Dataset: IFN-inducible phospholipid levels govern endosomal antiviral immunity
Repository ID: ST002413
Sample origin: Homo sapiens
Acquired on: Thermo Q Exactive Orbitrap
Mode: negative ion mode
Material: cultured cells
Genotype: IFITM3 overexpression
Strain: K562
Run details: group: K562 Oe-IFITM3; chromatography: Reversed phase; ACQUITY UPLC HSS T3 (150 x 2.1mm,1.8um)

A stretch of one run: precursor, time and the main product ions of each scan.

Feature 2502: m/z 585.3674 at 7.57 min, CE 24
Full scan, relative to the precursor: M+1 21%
61.9869/35; 83.0489/100; 208.2610/42; 229.9369/45; 241.2194/44; 337.2625/45; 338.8210/49; 441.6777/46; 469.9259/38; 515.3630/61

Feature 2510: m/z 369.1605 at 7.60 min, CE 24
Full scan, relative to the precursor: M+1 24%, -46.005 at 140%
80.1794/66; 130.1159/74; 142.7557/80; 145.5336/81; 147.3597/70; 193.6223/78; 333.5893/100; 340.4059/85

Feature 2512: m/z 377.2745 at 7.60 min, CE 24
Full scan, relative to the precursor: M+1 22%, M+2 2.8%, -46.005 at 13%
54.1178/46; 57.4164/55; 72.8228/52; 78.6809/54; 92.0752/100; 110.0268/53; 111.6749/56; 176.2461/53; 186.7134/63; 201.9269/58

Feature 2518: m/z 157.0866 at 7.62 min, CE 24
57.9743/6; 59.0124/7; 89.0232/3; 98.9377/8; 99.9249/3; 100.9324/32; 113.0961/7; 113.9251/29; 115.9197/100; 116.9276/6; 139.0758/4; 157.0863/25

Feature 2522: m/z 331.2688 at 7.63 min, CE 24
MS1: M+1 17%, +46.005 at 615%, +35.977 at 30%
53.5913/17; 72.8669/20; 75.4857/24; 115.1369/28; 185.6475/24; 331.2697/100

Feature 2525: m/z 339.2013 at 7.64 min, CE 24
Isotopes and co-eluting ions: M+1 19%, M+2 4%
64.9446/1; 92.0726/1; 144.8106/1; 175.2130/1; 339.2008/100

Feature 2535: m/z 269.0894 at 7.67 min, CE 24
59.0125/100; 65.0873/11; 71.0285/11; 82.8788/11; 153.9991/12; 170.9071/14; 177.1497/13; 214.7870/12; 267.2348/30

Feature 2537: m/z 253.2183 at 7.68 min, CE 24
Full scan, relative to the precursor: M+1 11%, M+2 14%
89.9243/12; 133.1279/13; 192.0320/13; 253.2179/100

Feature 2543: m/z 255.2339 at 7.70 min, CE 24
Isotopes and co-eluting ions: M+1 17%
253.2174/1; 255.2335/100

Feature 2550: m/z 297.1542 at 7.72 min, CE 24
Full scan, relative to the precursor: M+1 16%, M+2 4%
132.9705/3; 297.1540/100

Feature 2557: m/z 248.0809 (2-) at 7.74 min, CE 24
51.4615/13; 61.9287/14; 82.5603/20; 86.2441/14; 87.9390/14; 110.9148/16; 248.0804/100; 435.4395/19; 480.4150/20

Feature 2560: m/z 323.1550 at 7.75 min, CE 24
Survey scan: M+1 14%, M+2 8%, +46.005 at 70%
75.9615/17; 86.6304/17; 131.3490/18; 205.7376/26; 323.1528/100

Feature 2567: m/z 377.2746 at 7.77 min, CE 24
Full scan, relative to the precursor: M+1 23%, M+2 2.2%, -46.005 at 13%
61.9870/100; 64.9894/76; 66.9577/75; 75.9853/65; 92.0742/86; 180.1443/83; 221.8651/72

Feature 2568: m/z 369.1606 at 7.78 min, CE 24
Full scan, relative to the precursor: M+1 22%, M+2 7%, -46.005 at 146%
56.8159/56; 69.4179/62; 81.6197/66; 88.3625/75; 98.4693/64; 160.1467/81; 181.5568/85; 182.4433/69; 184.6634/100; 339.6490/75; 339.9099/75

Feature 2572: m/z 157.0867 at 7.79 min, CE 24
57.9744/6; 59.0124/7; 89.0231/4; 98.9379/8; 99.9244/5; 100.9325/29; 113.0956/4; 113.9251/21; 115.9197/100; 139.0753/3; 157.0865/19

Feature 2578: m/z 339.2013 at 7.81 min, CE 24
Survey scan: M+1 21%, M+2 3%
153.1719/1; 339.2009/100

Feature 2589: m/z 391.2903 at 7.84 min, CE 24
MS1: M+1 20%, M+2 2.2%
59.0125/100

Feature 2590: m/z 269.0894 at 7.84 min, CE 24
59.0125/100; 158.1040/17; 190.8606/16; 267.2349/32

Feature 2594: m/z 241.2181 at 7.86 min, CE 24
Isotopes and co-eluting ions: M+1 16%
61.9868/4; 241.2176/100

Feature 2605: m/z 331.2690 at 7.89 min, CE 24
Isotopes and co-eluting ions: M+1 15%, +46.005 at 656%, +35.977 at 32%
69.9747/25; 86.0149/23; 208.9169/31; 222.8465/26; 331.2689/100

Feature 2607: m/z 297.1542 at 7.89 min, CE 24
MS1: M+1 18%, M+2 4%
53.0531/2; 105.1459/2; 174.2197/2; 297.1537/100

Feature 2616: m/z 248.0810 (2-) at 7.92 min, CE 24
56.4708/12; 61.9871/13; 62.8786/11; 102.4825/15; 146.6549/14; 158.3131/16; 184.8025/13; 208.0445/13; 244.3267/15; 248.0805/100; 277.6249/13; 387.5182/15

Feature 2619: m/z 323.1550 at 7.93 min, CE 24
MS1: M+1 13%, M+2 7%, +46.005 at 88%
52.0085/15; 61.9869/14; 191.0565/30; 323.1529/100

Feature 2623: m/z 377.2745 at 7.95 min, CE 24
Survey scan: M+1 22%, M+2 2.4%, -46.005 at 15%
56.9214/56; 215.2461/100; 229.8127/74; 336.3203/66

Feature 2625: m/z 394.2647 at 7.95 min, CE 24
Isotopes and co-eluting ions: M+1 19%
59.0126/100; 61.9869/26; 90.8655/9; 208.9785/8; 297.2633/10; 311.1705/16; 313.1144/8

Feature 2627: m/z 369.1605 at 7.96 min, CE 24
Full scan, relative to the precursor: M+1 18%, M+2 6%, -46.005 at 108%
56.9566/73; 99.0371/83; 103.0261/84; 169.9740/93; 175.8450/100; 349.8605/94

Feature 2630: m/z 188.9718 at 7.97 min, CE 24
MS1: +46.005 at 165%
50.9599/10; 61.9868/11; 115.9192/13; 118.9652/17; 146.9600/14; 159.0153/15; 160.9758/100; 188.9712/17

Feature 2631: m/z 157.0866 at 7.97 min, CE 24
57.9743/7; 59.0125/9; 98.9380/8; 99.9244/5; 100.9324/29; 113.0959/6; 113.9252/22; 115.9197/100; 116.9276/4; 157.0868/19

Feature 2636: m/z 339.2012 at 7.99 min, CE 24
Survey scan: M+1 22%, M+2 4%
82.0013/1; 135.0522/1; 305.7923/1; 339.2008/100

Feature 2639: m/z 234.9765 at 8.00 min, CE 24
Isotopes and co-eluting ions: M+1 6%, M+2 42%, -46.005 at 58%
59.0125/100; 92.0744/3; 191.9832/7; 207.9518/4; 233.1551/4

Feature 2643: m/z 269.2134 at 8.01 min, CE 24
59.0125/81; 83.0846/9; 212.9384/11; 267.2322/25; 269.2134/100

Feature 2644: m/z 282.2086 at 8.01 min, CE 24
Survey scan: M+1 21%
85.0881/31; 97.0157/40; 146.1290/30; 282.2091/100

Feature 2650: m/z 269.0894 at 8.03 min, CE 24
52.9552/15; 53.9370/14; 59.0125/100; 267.2328/36

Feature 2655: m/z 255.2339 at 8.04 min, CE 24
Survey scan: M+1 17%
253.2175/5; 255.2334/100

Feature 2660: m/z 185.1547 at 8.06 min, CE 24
52.8936/9; 83.0239/15; 92.0742/15; 113.0957/11; 115.9196/37; 141.0912/11; 183.1407/14; 185.1544/100

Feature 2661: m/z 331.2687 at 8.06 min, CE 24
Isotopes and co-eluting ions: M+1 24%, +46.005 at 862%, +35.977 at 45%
67.7370/22; 72.2561/20; 92.0773/30; 179.2921/21; 331.2681/100

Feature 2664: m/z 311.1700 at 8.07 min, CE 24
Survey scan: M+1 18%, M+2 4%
154.9413/1; 168.0030/1; 183.0120/2; 311.1696/100

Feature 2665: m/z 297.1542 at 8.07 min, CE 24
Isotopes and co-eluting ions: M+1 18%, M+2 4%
296.7244/3; 297.1538/100; 297.2442/17; 297.2780/4

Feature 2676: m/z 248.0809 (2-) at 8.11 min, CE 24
52.7629/9; 54.3075/8; 58.1241/8; 58.9227/8; 108.5760/11; 113.5672/11; 122.9979/11; 145.5811/11; 157.7101/10; 158.2728/10; 248.0804/100; 388.0911/12; 468.9039/11

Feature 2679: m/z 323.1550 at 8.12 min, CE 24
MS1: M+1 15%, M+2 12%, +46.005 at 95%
136.0583/19; 142.8864/18; 145.1488/17; 191.0563/29; 242.9650/21; 323.1537/100

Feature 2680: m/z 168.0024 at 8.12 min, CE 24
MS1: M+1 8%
60.0868/14; 61.9870/100; 68.9944/18; 78.8945/18; 83.0238/97; 109.0397/30; 146.9569/17

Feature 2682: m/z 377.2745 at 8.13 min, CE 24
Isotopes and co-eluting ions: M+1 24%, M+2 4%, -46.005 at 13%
50.5782/86; 59.4996/91; 60.1175/88; 66.6646/95; 74.9548/86; 75.0396/95; 79.7683/78; 96.5443/100; 123.4936/81

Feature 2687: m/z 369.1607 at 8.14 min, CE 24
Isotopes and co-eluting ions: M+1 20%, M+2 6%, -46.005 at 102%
58.0573/68; 73.9885/85; 120.1539/81; 186.8884/100; 200.8318/82; 315.8679/92

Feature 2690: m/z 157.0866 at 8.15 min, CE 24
57.9742/8; 59.0125/7; 89.0231/3; 98.9380/8; 100.9324/30; 113.0960/5; 113.9252/29; 115.9197/100; 157.0863/22

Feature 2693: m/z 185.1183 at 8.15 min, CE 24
83.0236/12; 112.9844/17; 115.9198/47; 185.1180/100

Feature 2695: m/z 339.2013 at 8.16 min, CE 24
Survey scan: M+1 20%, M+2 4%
84.0045/1; 89.8594/1; 106.1395/1; 155.9494/1; 183.0130/1; 207.0711/1; 339.2008/100

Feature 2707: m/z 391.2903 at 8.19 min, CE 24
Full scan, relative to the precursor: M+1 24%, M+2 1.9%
59.0125/100

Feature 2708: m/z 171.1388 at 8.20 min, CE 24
59.0125/9; 61.9869/7; 83.0240/12; 127.1117/28; 130.0426/8; 154.9468/19; 168.9886/17; 171.1387/100

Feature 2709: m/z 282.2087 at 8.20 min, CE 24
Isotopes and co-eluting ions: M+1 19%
61.9264/18; 97.0153/26; 230.8094/30; 282.2084/100

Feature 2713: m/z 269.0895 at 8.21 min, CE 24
59.0125/100; 64.0068/11; 66.0935/12; 267.2328/19

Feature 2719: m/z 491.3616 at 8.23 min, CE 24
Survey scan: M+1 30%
59.9695/77; 62.0001/91; 71.9720/85; 171.9058/100; 453.0326/99

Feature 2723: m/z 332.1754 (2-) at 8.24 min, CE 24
52.1012/15; 61.9871/18; 64.2117/17; 74.8603/16; 103.4236/17; 129.2572/16; 142.0131/17; 172.3310/18; 192.2078/22; 202.9618/21; 228.4866/20; 262.2303/18; 332.1745/100; 465.8114/21; 468.0738/21; 473.1806/18; 479.6191/19

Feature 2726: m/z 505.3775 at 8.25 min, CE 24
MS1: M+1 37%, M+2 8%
59.0124/100; 129.0167/22; 161.0594/22; 208.0384/22; 396.3674/29; 399.8807/27

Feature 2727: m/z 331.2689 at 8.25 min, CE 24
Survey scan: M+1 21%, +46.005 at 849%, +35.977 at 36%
69.0131/15; 82.8737/16; 118.9403/17; 200.9798/18; 204.9905/18; 331.2664/100

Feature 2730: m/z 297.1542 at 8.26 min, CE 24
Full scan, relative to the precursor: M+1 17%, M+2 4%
123.9925/2; 213.1863/2; 244.3003/2; 297.1538/100

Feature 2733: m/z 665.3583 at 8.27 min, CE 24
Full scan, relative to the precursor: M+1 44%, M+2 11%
54.9039/16; 116.0100/23; 149.9403/20; 199.0625/22; 267.2675/22; 530.5708/23; 589.7073/27; 665.3607/100

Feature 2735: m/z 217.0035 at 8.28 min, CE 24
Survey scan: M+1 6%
59.0126/100; 61.9870/25; 78.9582/10; 116.9266/11; 156.0817/12; 171.8849/27; 174.9911/58; 215.0096/46; 217.0038/49

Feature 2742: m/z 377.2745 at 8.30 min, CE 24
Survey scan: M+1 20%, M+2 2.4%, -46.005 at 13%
56.9347/82; 56.9376/66; 92.0752/100; 292.0286/93; 309.7172/87

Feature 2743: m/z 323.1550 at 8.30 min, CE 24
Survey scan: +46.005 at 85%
191.0560/49; 239.1784/20; 261.7098/22; 317.8591/24; 323.1537/100

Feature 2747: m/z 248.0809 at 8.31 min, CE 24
63.1281/13; 115.1708/15; 248.0806/100
